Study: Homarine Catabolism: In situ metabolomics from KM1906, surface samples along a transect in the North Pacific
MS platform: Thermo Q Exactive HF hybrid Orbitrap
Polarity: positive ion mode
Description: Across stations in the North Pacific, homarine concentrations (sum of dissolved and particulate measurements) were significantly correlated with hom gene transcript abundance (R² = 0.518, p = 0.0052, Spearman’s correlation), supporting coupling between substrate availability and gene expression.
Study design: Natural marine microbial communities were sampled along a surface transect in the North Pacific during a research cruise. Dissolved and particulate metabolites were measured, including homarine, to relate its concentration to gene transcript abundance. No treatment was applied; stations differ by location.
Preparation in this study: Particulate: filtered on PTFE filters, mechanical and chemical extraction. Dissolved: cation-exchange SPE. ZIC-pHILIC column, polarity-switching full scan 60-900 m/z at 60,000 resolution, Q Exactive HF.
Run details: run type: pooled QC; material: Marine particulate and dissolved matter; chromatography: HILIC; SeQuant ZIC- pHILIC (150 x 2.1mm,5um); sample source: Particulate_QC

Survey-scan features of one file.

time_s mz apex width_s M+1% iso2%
511 106.087 6.2e5 26 - -
511 144.102 2.9e5 16 - -
512 92.037 9.2e5 55 - -
512 367.094 8.1e5 44 - -
513 148.097 3.5e6 18 8 -
514 146.118 7.8e5 15 8 -
514 286.148 7.0e5 16 12 -
514 124.087 5.6e5 4 - -
514 141.074 2.5e5 48 - -
515 236.149 1.4e7 16 11 1
516 126.137 7.2e5 28 8 -
516 168.069 6.5e5 15 9 -
516 121.032 5.9e7 13 4 5
517 122.032 4.7e5 16 - -
517 61.040 3.8e5 47 - -
517 80.132 3.1e5 31 - -
518 118.065 1.4e6 4 - -
519 250.988 7.9e6 96 - -
519 165.058 4.7e6 14 6 4
519 147.047 1.9e6 14 6 -
519 338.342 1.2e6 103 24 3
519 173.092 6.8e5 13 11 -
520 180.102 3.3e6 15 11 -
520 268.014 5.2e5 90 - -
523 160.097 8.3e6 15 8 -
523 118.065 1.3e6 12 - -
523 92.037 8.4e5 45 8 -
523 124.087 4.7e5 25 - -
523 189.123 3.5e5 16 - -
524 166.086 1.2e6 14 10 -
524 141.001 2.9e5 20 - -
525 265.004 4.9e5 91 - -
526 194.085 3.9e5 135 - -
533 228.134 5.7e5 15 12 -
535 198.124 5.5e5 16 14 -
539 759.014 4.0e5 38 - -
540 757.017 4.5e5 42 - -
540 755.020 3.4e5 39 9 -
540 299.160 2.7e5 23 21 -
541 246.097 7.9e5 30 - -
541 178.107 6.6e5 16 - -
541 111.092 2.9e5 26 - -
542 155.082 2.6e7 15 8 -
542 141.000 2.5e5 5 - -
546 139.050 3.7e5 21 9 -
547 124.087 4.4e5 14 - -
548 116.071 1.0e7 15 6 -
548 122.108 9.2e5 7 - -
549 70.066 1.2e6 17 5 -
550 123.115 4.0e6 15 6 -
550 77.110 4.0e5 15 - -
551 158.118 4.7e5 14 11 -
551 207.069 3.4e5 16 11 -
553 284.099 1.1e6 16 13 -
553 152.057 1.1e6 16 6 -
555 111.092 2.5e5 12 - -
557 212.095 6.2e6 96 7 -
559 114.092 5.8e5 29 - -
562 124.087 4.0e5 88 - -
562 145.061 4.0e5 36 10 -
563 152.071 3.4e6 15 9 -
564 92.037 7.4e5 127 - -
565 144.102 9.0e5 16 8 -
567 104.071 7.1e5 13 - -
568 303.155 2.7e5 16 - -
571 416.178 2.8e5 16 17 -
574 161.063 6.5e5 20 10 -
576 143.082 2.8e6 15 7 -
576 114.092 5.5e5 17 - -
576 255.107 3.1e5 14 - -
577 182.081 4.6e5 38 14 -
578 132.102 5.2e7 17 7 -
578 166.086 1.5e6 15 - -
578 272.134 4.3e5 13 10 -
578 190.107 3.5e5 24 - -
579 160.097 5.5e5 18 12 -
589 168.052 4.0e5 14 - -
597 135.048 4.8e7 19 6 5
597 162.113 7.4e6 23 7 -
597 136.047 4.0e5 15 - -
598 179.074 4.3e6 19 7 6
598 190.144 2.7e5 12 - -
599 160.133 7.9e5 16 10 -
600 271.129 7.8e5 14 - -
601 246.097 3.1e6 16 13 -
601 147.121 1.0e6 15 - -
602 176.128 2.9e5 9 - -
604 146.118 1.3e7 14 - -
604 129.066 7.3e6 16 6 -
606 83.061 1.2e6 29 - -
608 134.081 9.0e5 5 - -
610 236.149 3.0e7 13 11 1
610 165.133 3.8e5 31 - -
612 134.081 1.4e6 13 - -
614 145.061 2.1e6 16 7 -
614 148.106 1.8e6 34 - -
615 131.070 4.8e5 5 - -
617 193.089 2.6e6 8 9 4
617 131.070 6.8e5 5 - -
618 311.549 3.0e5 65 - -
